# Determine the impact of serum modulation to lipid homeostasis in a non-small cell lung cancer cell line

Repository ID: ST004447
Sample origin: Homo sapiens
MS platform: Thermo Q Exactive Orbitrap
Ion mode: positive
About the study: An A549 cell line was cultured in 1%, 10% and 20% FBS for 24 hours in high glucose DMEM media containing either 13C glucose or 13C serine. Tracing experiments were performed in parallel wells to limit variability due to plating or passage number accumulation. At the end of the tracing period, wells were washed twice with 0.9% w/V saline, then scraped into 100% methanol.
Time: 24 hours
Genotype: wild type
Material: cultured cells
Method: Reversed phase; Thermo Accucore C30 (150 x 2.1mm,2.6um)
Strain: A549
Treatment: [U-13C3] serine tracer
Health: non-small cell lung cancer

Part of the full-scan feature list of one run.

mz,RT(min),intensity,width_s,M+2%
261.087,0.05,1.2e5,52,-
239.106,0.07,7.0e5,58,-
297.082,0.08,1.2e5,40,-
596.327,1.66,3.2e5,12,-
817.425,1.67,3.6e5,21,-
642.322,1.67,1.7e5,13,-
364.232,1.67,1.1e5,20,-
622.306,1.68,5.1e5,11,-
420.258,1.68,1.1e5,19,-
712.337,1.68,8.1e4,8,-
348.201,1.69,4.1e5,22,-
420.222,1.69,1.4e5,15,-
408.258,1.69,9.4e4,15,-
385.183,1.69,8.3e4,20,-
350.217,1.70,1.3e5,17,-
334.222,1.70,9.8e4,17,-
303.143,1.71,1.7e5,24,-
346.222,1.71,1.2e5,20,-
324.201,1.71,1.2e5,125,-
390.248,1.71,9.6e4,19,-
436.253,1.71,9.4e4,14,-
404.264,1.71,8.7e4,18,-
442.337,1.72,3.7e5,16,-
498.363,1.72,2.8e5,14,-
440.321,1.72,2.7e5,24,-
384.295,1.72,1.6e5,19,-
362.217,1.73,1.8e5,19,-
378.212,1.73,1.8e5,14,-
630.328,1.73,8.1e4,16,-
500.379,1.75,5.8e5,11,-
556.406,1.75,2.8e5,12,-
406.243,1.75,1.0e5,20,-
464.285,1.75,8.5e4,15,-
542.390,1.75,8.5e4,24,-
528.374,1.76,1.4e5,21,-
614.447,1.77,2.3e5,11,-
616.462,1.79,6.7e5,15,5
297.082,1.79,1.3e5,31,-
341.108,1.80,1.3e5,22,-
554.176,1.80,1.1e5,28,-
604.347,1.80,8.4e4,14,-
371.101,1.81,1.9e5,27,-
299.061,1.81,1.2e5,29,-
271.169,1.81,1.0e5,23,-
594.160,1.82,1.1e5,14,-
672.488,1.83,2.0e5,13,-
338.253,1.83,2.0e5,21,-
730.530,1.83,1.4e5,16,-
602.447,1.83,1.4e5,22,-
616.427,1.83,9.2e4,19,-
389.111,1.83,8.6e4,25,-
788.572,1.83,8.5e4,19,-
454.337,1.84,1.2e5,31,-
674.504,1.85,5.0e5,15,8
484.348,1.85,1.4e5,24,-
267.171,1.85,1.2e5,28,-
399.250,1.85,9.0e4,26,-
690.499,1.86,9.3e4,21,-
283.069,1.87,1.2e5,22,-
223.063,1.88,1.5e5,24,-
572.398,1.88,9.9e4,20,-
732.546,1.89,3.9e5,18,9
790.588,1.89,2.5e5,20,-
514.395,1.89,1.2e5,24,-
646.473,1.89,1.2e5,21,-
355.069,1.89,1.0e5,28,-
462.353,1.89,8.8e4,24,-
791.591,1.92,1.1e5,19,-
470.368,1.92,1.0e5,25,-
426.342,1.92,8.8e4,28,-
396.295,1.93,2.5e5,24,-
848.630,2.00,1.3e5,23,-
383.115,2.04,1.5e5,16,-
230.186,2.10,1.0e5,15,-
205.126,2.11,1.4e5,21,-
267.145,2.11,1.1e5,18,-
256.820,2.11,1.0e5,16,-
261.011,2.13,2.3e5,16,-
519.241,2.14,4.8e5,14,-
203.052,2.14,4.7e5,22,-
217.104,2.14,4.1e5,20,-
271.115,2.14,3.8e5,24,-
205.068,2.14,3.6e5,18,-
389.250,2.14,3.5e5,11,-
447.292,2.14,3.1e5,2,-
505.334,2.14,2.5e5,3,-
343.209,2.14,2.5e5,26,-
387.235,2.14,2.3e5,13,-
821.376,2.14,1.9e5,14,-
281.106,2.14,1.7e5,20,-
441.172,2.14,1.6e5,15,-
261.130,2.14,1.5e5,17,-
305.156,2.14,1.3e5,13,-
314.159,2.14,1.3e5,22,-
306.154,2.14,1.3e5,24,-
529.225,2.14,1.2e5,15,-
469.168,2.14,1.2e5,16,-
301.140,2.14,1.2e5,21,-
661.245,2.14,1.2e5,14,-
331.208,2.14,9.7e4,17,-
241.154,2.14,9.4e4,15,-
455.188,2.14,8.6e4,6,-
298.096,2.14,8.5e4,12,-
264.081,2.14,8.5e4,8,-
355.281,2.14,8.4e4,15,-
330.154,2.14,8.4e4,7,-
271.040,2.14,8.1e4,9,-
343.136,2.15,1.4e5,25,-
239.127,2.15,1.2e5,6,-
272.149,2.16,4.1e5,24,-
220.118,2.16,3.3e5,25,-
242.099,2.16,2.8e5,17,-
226.045,2.16,1.4e5,18,-
255.084,2.16,9.0e4,6,-
297.169,2.17,1.4e5,9,-
219.142,2.17,1.0e5,14,-
318.154,2.17,1.0e5,25,-
307.115,2.18,2.7e5,18,-
239.127,2.18,1.8e5,3,-
388.196,2.18,1.5e5,23,-
257.138,2.18,1.4e5,7,-
532.311,2.18,9.4e4,3,-
341.120,2.18,9.2e4,10,-
374.180,2.18,9.1e4,15,-
311.110,2.19,2.3e5,18,-
335.110,2.19,9.8e4,9,-
219.026,2.19,9.6e4,13,-
281.078,2.19,8.6e4,5,-
277.104,2.20,4.0e5,18,-
216.922,2.20,2.3e5,15,-
393.151,2.20,1.7e5,20,-
323.110,2.20,1.5e5,16,-
353.120,2.20,1.3e5,14,-
225.034,2.20,1.2e5,16,-
535.215,2.20,1.2e5,34,-
242.925,2.20,9.3e4,12,-
297.130,2.21,6.6e5,18,-
283.115,2.21,5.0e5,17,-
291.120,2.21,3.4e5,18,-
337.125,2.21,3.2e5,18,-
329.156,2.21,2.4e5,22,-
210.050,2.21,2.3e5,17,-
293.099,2.21,1.6e5,15,-
263.125,2.21,1.5e5,17,-
319.115,2.21,1.2e5,14,-
310.134,2.21,1.1e5,14,-
396.207,2.21,9.2e4,5,-
261.109,2.21,9.0e4,9,-
476.248,2.21,8.6e4,4,-
226.951,2.22,2.8e5,17,-
319.151,2.22,1.9e5,19,-
239.089,2.22,1.9e5,18,-
355.136,2.22,1.6e5,19,-
234.133,2.22,1.4e5,22,-
288.144,2.22,1.1e5,21,-
259.113,2.23,6.0e5,23,-
253.104,2.23,4.4e5,18,-
351.141,2.23,4.0e5,18,-
281.099,2.23,2.9e5,18,-
332.170,2.23,2.5e5,25,-
302.159,2.23,1.9e5,26,-
358.186,2.23,1.6e5,26,-
255.122,2.23,1.6e5,30,-
471.219,2.23,1.2e5,21,-
469.204,2.23,1.1e5,15,-
264.144,2.23,1.1e5,16,-
429.209,2.23,1.0e5,19,-
290.159,2.24,6.5e5,27,-
296.066,2.24,2.3e5,20,-
265.111,2.24,2.3e5,28,-
407.167,2.24,2.0e5,18,-
367.136,2.24,1.9e5,18,-
416.227,2.24,1.8e5,31,-
400.232,2.24,1.8e5,32,-
451.193,2.24,1.6e5,20,-
413.178,2.24,1.5e5,22,-
347.146,2.24,1.4e5,18,-
213.112,2.24,1.4e5,27,-
509.235,2.24,1.1e5,18,-
333.130,2.24,1.1e5,13,-
419.167,2.24,8.9e4,9,-
267.120,2.25,6.9e5,18,-
293.135,2.25,5.9e5,18,-
327.177,2.25,5.3e5,21,-
343.172,2.25,5.0e5,20,-
365.157,2.25,5.0e5,19,-
304.175,2.25,4.9e5,28,-
316.175,2.25,4.3e5,27,-
288.180,2.25,4.0e5,28,-
265.104,2.25,3.8e5,19,-
395.167,2.25,3.8e5,19,-
295.094,2.25,3.4e5,22,-
369.151,2.25,2.8e5,20,-
346.186,2.25,2.7e5,27,-
381.152,2.25,2.6e5,19,-
481.240,2.25,2.4e5,25,-
215.125,2.25,2.4e5,20,-
377.157,2.25,2.3e5,19,-
363.141,2.25,2.0e5,18,-
276.144,2.25,2.0e5,24,-
377.193,2.25,1.8e5,24,-
244.154,2.25,1.7e5,27,-
402.212,2.25,1.7e5,27,-
255.120,2.25,1.6e5,17,-
313.125,2.25,1.5e5,19,-
387.198,2.25,1.5e5,20,-
457.204,2.25,1.4e5,24,-
299.110,2.25,1.4e5,19,-
209.117,2.25,1.3e5,30,-
362.181,2.25,1.3e5,26,-
411.162,2.25,1.3e5,19,-
377.236,2.25,1.2e5,31,-
221.018,2.25,1.2e5,16,-
344.170,2.25,1.2e5,20,-
379.136,2.25,1.2e5,13,-
240.180,2.25,1.1e5,16,-
245.138,2.25,1.1e5,25,-
423.162,2.25,1.0e5,11,-
258.133,2.25,1.0e5,13,-
509.271,2.25,1.0e5,21,-
225.109,2.25,9.4e4,12,-
439.230,2.26,5.8e5,22,-
379.172,2.26,5.7e5,18,-
395.204,2.26,5.4e5,20,-
423.198,2.26,4.5e5,20,-
321.130,2.26,4.5e5,18,-
269.136,2.26,4.2e5,18,-
313.162,2.26,4.2e5,20,-
262.164,2.26,3.9e5,26,-
413.214,2.26,3.9e5,24,-
321.167,2.26,3.8e5,19,-
360.201,2.26,3.5e5,28,-
251.125,2.26,3.4e5,19,-
299.146,2.26,3.3e5,18,-
457.240,2.26,3.2e5,22,-
453.209,2.26,3.1e5,20,-
423.235,2.26,2.7e5,26,-
467.225,2.26,2.7e5,19,-
439.193,2.26,2.6e5,19,-
451.230,2.26,2.5e5,23,-
269.099,2.26,2.3e5,18,-
499.251,2.26,2.2e5,25,-
319.194,2.26,2.2e5,27,-
253.140,2.26,2.2e5,18,-
495.256,2.26,2.2e5,23,-
285.130,2.26,2.2e5,18,-
421.183,2.26,2.2e5,18,-
386.217,2.26,2.1e5,30,-
359.146,2.26,2.0e5,27,-
237.109,2.26,2.0e5,19,-
427.193,2.26,1.9e5,21,-
415.230,2.26,1.8e5,24,-
278.159,2.26,1.8e5,25,-
425.178,2.26,1.7e5,22,-
372.201,2.26,1.7e5,26,-
364.196,2.26,1.6e5,31,-
243.123,2.26,1.6e5,25,-
465.209,2.26,1.6e5,19,-
479.225,2.26,1.5e5,22,-
265.140,2.26,1.4e5,17,-
415.193,2.26,1.4e5,18,-
249.109,2.26,1.4e5,18,-
256.154,2.26,1.3e5,28,-
349.125,2.26,1.3e5,18,-
267.157,2.26,1.3e5,14,-
251.089,2.26,1.2e5,12,-
357.151,2.26,1.1e5,13,-
527.282,2.26,1.1e5,21,-
541.261,2.26,1.0e5,14,-
443.167,2.26,1.0e5,25,-
277.140,2.26,9.5e4,5,-
383.167,2.27,6.2e5,25,-
339.177,2.27,5.9e5,20,-
385.183,2.27,5.6e5,22,-
281.135,2.27,5.2e5,16,-
441.209,2.27,4.9e5,23,-
335.146,2.27,4.7e5,18,-
455.225,2.27,4.4e5,22,-
409.219,2.27,4.3e5,24,-
409.183,2.27,3.9e5,20,-
393.188,2.27,3.9e5,19,-
427.230,2.27,3.4e5,24,-
497.271,2.27,2.5e5,22,-
421.219,2.27,2.5e5,22,-
258.169,2.27,2.4e5,25,-
371.204,2.27,2.4e5,25,-
469.240,2.27,2.3e5,23,-
379.209,2.27,2.2e5,24,-
309.110,2.27,2.0e5,25,-
435.198,2.27,2.0e5,21,-
293.172,2.27,1.9e5,21,-
444.259,2.27,1.8e5,36,-
297.169,2.27,1.6e5,8,-
367.115,2.27,1.5e5,24,-
345.131,2.27,1.5e5,28,-
223.094,2.27,1.4e5,18,-
361.162,2.27,1.4e5,21,-
419.203,2.27,1.4e5,22,-
432.222,2.27,1.3e5,27,-
301.104,2.27,1.3e5,28,-
485.272,2.27,1.3e5,28,-
342.191,2.27,1.2e5,27,-
481.276,2.27,1.2e5,22,-
495.220,2.27,1.1e5,16,-
403.172,2.27,1.1e5,26,-
340.144,2.27,1.1e5,16,-
501.266,2.27,1.1e5,14,-
464.249,2.27,1.1e5,31,-
340.123,2.27,1.1e5,24,-
393.130,2.27,1.1e5,15,-
537.266,2.27,1.1e5,15,-
553.298,2.27,1.0e5,8,-
370.222,2.27,1.0e5,30,-
251.164,2.27,1.0e5,37,-
328.175,2.27,1.0e5,18,-
375.177,2.27,1.0e5,12,-
527.246,2.27,9.4e4,12,-
366.196,2.27,9.3e4,12,-
397.183,2.28,6.5e5,21,-
355.172,2.28,6.0e5,21,-
332.206,2.28,5.6e5,31,-
411.198,2.28,5.1e5,19,-
355.115,2.28,4.9e5,25,-
327.141,2.28,4.0e5,22,-
437.214,2.28,3.9e5,20,-
369.131,2.28,3.7e5,25,-
357.188,2.28,3.5e5,22,-
276.180,2.28,3.4e5,30,-
260.149,2.28,2.7e5,25,-
286.164,2.28,2.2e5,24,-
513.266,2.28,2.2e5,22,-
381.131,2.28,2.2e5,25,-
305.135,2.28,2.1e5,19,-
283.151,2.28,2.0e5,17,-
391.172,2.28,1.9e5,21,-
446.238,2.28,1.8e5,30,-
405.188,2.28,1.7e5,19,-
273.166,2.28,1.7e5,21,-
271.154,2.28,1.7e5,32,-
449.214,2.28,1.5e5,24,-
299.089,2.28,1.4e5,25,-
397.126,2.28,1.2e5,24,-
411.093,2.28,1.2e5,20,-
661.246,2.28,1.2e5,26,-
557.293,2.28,1.0e5,8,-
351.177,2.29,6.9e5,23,-
309.167,2.29,5.1e5,22,-
353.193,2.29,4.6e5,22,-
311.089,2.29,3.9e5,21,-
448.254,2.29,3.8e5,31,-
407.204,2.29,3.6e5,22,-
404.227,2.29,3.2e5,32,-
292.175,2.29,3.0e5,27,-
248.149,2.29,2.7e5,26,-
462.269,2.29,2.5e5,38,-
443.225,2.29,2.4e5,22,-
376.196,2.29,2.3e5,27,-
239.127,2.29,1.8e5,22,-
368.176,2.29,1.7e5,21,-
333.167,2.29,1.5e5,21,-
437.178,2.29,1.4e5,19,-
479.261,2.29,1.3e5,25,-
293.078,2.29,1.3e5,23,-
371.167,2.29,1.2e5,19,-
483.219,2.29,1.2e5,22,-
260.185,2.29,1.2e5,31,-
269.078,2.29,1.1e5,28,-
294.191,2.29,1.1e5,22,-
406.207,2.29,1.1e5,29,-
485.235,2.29,1.0e5,19,-
225.112,2.29,1.0e5,32,-
440.233,2.29,9.5e4,9,-
473.235,2.29,8.5e4,9,-
365.193,2.30,5.8e5,22,-
348.201,2.30,5.7e5,31,-
307.151,2.30,4.3e5,20,-
349.162,2.30,4.0e5,19,-
363.177,2.30,3.9e5,22,-
388.232,2.30,3.8e5,31,-
390.212,2.30,3.2e5,30,-
325.105,2.30,2.7e5,25,-
306.191,2.30,2.5e5,31,-
401.214,2.30,2.2e5,19,-
511.251,2.30,2.0e5,21,-
337.104,2.30,1.9e5,27,-
411.141,2.30,1.8e5,28,-
314.196,2.30,1.8e5,29,-
353.099,2.30,1.4e5,24,-
384.207,2.30,1.3e5,19,-
525.266,2.30,1.2e5,18,-
541.298,2.30,1.1e5,26,-
431.167,2.30,1.1e5,29,-
463.229,2.30,1.1e5,24,-
431.204,2.30,1.1e5,23,-
523.251,2.30,1.0e5,9,-
447.198,2.30,9.6e4,4,-
437.250,2.30,9.0e4,7,-
302.196,2.31,6.4e5,30,-
392.227,2.31,5.0e5,33,-
335.183,2.31,2.5e5,22,-
